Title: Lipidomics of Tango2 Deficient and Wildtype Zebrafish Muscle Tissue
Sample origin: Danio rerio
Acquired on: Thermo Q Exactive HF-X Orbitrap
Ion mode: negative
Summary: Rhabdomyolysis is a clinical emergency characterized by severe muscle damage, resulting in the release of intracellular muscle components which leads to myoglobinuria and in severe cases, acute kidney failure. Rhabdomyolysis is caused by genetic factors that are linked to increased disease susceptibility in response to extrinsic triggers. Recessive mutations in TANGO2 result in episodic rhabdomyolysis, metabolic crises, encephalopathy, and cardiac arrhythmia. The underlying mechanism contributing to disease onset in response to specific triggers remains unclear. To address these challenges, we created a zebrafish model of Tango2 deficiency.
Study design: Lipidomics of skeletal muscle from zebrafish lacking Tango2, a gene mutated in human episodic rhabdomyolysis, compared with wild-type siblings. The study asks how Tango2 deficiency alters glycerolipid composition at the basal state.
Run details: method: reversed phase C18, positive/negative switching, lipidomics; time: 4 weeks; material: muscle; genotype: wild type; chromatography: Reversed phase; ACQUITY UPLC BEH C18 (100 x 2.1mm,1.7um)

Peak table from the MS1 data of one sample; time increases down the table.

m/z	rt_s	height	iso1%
736.587	1039	2.1e5	-
332.997	1040	3.3e5	-
206.942	1040	3.0e5	-
532.800	1040	2.6e5	-
235.926	1040	2.3e5	-
460.155	1040	2.2e5	-
228.989	1040	2.1e5	-
283.000	1040	1.9e5	-
862.625	1042	1.0e6	-
861.622	1042	3.4e5	-
1448.971	1042	2.8e5	-
612.039	1042	2.2e5	-
242.176	1042	1.9e5	-
492.109	1043	5.4e5	-
680.028	1043	2.2e5	-
786.530	1043	2.1e5	-
277.008	1043	2.0e5	-
444.107	1043	1.9e5	-
539.788	1044	1.1e6	28
957.021	1044	3.3e5	-
245.079	1046	2.3e5	-
209.834	1046	2.2e5	-
264.990	1047	2.4e5	-
247.000	1047	1.9e5	-
299.866	1049	6.8e5	-
861.055	1049	3.0e5	-
352.854	1049	2.9e5	-
248.996	1049	2.3e5	-
537.794	1050	3.0e5	-
895.135	1050	2.7e5	-
223.839	1050	2.3e5	-
296.997	1050	2.2e5	-
204.940	1053	5.6e5	-
864.543	1053	4.5e5	-
863.629	1053	2.9e5	-
599.050	1053	2.5e5	-
261.775	1053	2.2e5	-
705.485	1053	2.1e5	-
906.190	1054	3.6e5	-
203.941	1054	2.3e5	-
